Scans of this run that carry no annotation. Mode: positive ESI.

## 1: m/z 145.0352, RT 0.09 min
m/e I(rel)
84.9598 999
99.0441 47
102.9703 247
120.9808 143
122.0193 249

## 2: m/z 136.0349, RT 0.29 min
m/e I(rel)
84.9598 172
91.0542 192
97.0075 112
99.0034 151
102.9702 30
113.0189 411
122.0193 999
136.0351 287

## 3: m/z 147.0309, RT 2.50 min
m/e I(rel)
64.9277 133
84.9598 204
86.9558 45
88.9527 401
97.0077 183
105.9539 74
106.9630 76
118.0653 55
122.0193 211
123.9643 999
124.0149 733
128.0709 46
130.0085 53
142.0249 53

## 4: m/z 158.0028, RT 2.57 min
m/e I(rel)
55.9349 138
56.9652 58
78.9972 73
90.9766 40
97.0076 402
106.9919 354
112.0757 45
112.1120 43
125.0025 999
125.9607 51
128.9507 157
135.9459 88
146.9614 130
153.9563 72

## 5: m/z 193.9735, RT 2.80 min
m/e I(rel)
58.0656 318
107.0492 45
135.0440 999

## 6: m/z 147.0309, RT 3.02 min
m/e I(rel)
64.9277 184
84.0807 36
84.9599 137
88.9526 265
97.0076 100
105.9537 53
106.9636 74
118.0652 51
120.0231 40
122.0195 125
123.0225 52
123.9644 999
124.0150 669
142.0255 136

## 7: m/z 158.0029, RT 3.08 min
m/e I(rel)
55.9349 134
56.9652 80
78.9972 83
90.9768 44
97.0077 427
106.9920 379
112.0757 50
125.0026 999
128.9507 162
135.9459 85
146.9614 121
153.9561 53

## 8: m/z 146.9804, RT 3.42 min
m/e I(rel)
64.9276 151
83.0131 84
84.0811 31
84.9598 169
88.9527 97
97.0075 44
105.9539 45
122.0191 90
123.9645 999
124.0151 521
142.0258 48

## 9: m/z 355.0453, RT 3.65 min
m/e I(rel)
168.9817 45
178.9307 44
244.0948 75
259.1197 172
266.1725 51
305.0697 116
308.3661 46
355.0453 999

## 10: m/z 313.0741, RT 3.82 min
m/e I(rel)
92.0497 263
108.0443 480
109.0479 198
156.0113 519
156.0770 999
157.0152 291
157.0811 385
158.0069 491
192.9105 70
219.0256 67
245.1039 133
246.1064 223
248.9003 187
313.0776 995

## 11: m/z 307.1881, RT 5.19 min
m/e I(rel)
59.0497 409
73.0652 684
100.1068 63
121.0402 61
131.1018 53
210.9743 66
307.1874 999

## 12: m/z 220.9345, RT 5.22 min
m/e I(rel)
90.9766 999
121.1007 33
140.0179 34
161.0965 154

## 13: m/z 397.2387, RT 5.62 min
m/e I(rel)
64.9130 34
69.9925 34
84.9681 37
130.0062 47
269.3345 42
379.2298 428
379.3141 999
380.3166 56
397.2395 791

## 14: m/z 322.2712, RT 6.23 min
m/e I(rel)
89.8692 66
136.1826 60
285.3092 70
322.2723 999

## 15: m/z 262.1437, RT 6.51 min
m/e I(rel)
57.0703 44
58.0656 16
90.9768 381
135.1223 20
160.0972 22
206.0812 20
262.1435 999

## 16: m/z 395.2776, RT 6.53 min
m/e I(rel)
113.9043 57
269.2169 60
372.7966 62
395.2771 999

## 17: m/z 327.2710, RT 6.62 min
m/e I(rel)
69.0704 37
71.0857 35
77.0055 127
83.0856 45
89.0597 36
95.0159 999
97.1011 36
98.9843 48
310.3106 55
327.2720 160

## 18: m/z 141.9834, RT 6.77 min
m/e I(rel)
56.9653 77
70.0129 143
79.0181 999
88.0232 633
97.0285 38
113.9639 45
118.9674 33

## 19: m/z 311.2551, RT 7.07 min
m/e I(rel)
57.0703 45
67.0546 35
69.0702 49
71.0859 40
81.0701 56
83.0856 30
90.9765 60
97.1009 46
107.9669 46
109.1015 47
270.1167 35
311.2549 999

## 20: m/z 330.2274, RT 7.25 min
m/e I(rel)
69.0703 61
82.8771 50
90.9768 250
153.0028 55
154.0034 53
155.0185 97
171.0140 999
220.9347 97
223.1174 56
239.1134 191
264.3049 51
270.2107 51
291.9486 51
307.2106 97

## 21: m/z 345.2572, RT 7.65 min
m/e I(rel)
57.0703 999
90.9767 171
100.0756 131
129.9877 31
156.1385 718

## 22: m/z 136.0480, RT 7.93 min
m/e I(rel)
67.0283 391
67.9649 369
71.0294 999
91.0005 612
91.0540 699
136.0493 594

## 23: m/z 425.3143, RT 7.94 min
m/e I(rel)
54.8942 26
60.9809 23
90.9766 272
145.0768 28
195.9328 30
220.9350 149
330.9495 32
365.1940 51
384.0951 35
425.3097 999

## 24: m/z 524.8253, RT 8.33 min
m/e I(rel)
90.9771 76
184.8889 999
252.8766 609
320.8622 237

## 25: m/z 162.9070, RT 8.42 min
m/e I(rel)
82.9113 154
94.9657 151
105.0333 999

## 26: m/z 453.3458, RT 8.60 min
m/e I(rel)
80.9481 112
90.9766 183
91.9275 55
163.1337 56
247.1449 45
260.3029 48
278.0704 51
302.8264 50
329.3956 48
444.1919 60
453.3460 999

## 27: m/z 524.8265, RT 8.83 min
m/e I(rel)
55.9971 38
64.0653 34
90.9767 165
97.0655 43
120.1512 36
133.8772 51
184.8889 999
252.8760 674
320.8626 386
372.2645 43

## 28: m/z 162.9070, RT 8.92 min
m/e I(rel)
77.8890 387
105.0338 999

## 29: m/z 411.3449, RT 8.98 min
m/e I(rel)
62.9820 28
80.9480 120
90.9767 118
107.9667 64
129.9873 52
140.0684 60
224.2443 25
411.3450 999

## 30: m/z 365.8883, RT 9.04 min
m/e I(rel)
62.9821 228
78.9216 46
80.9481 213
90.9766 438
129.9876 999
158.9635 60
184.8893 669
195.2236 59
252.8768 70

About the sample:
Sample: blank injection
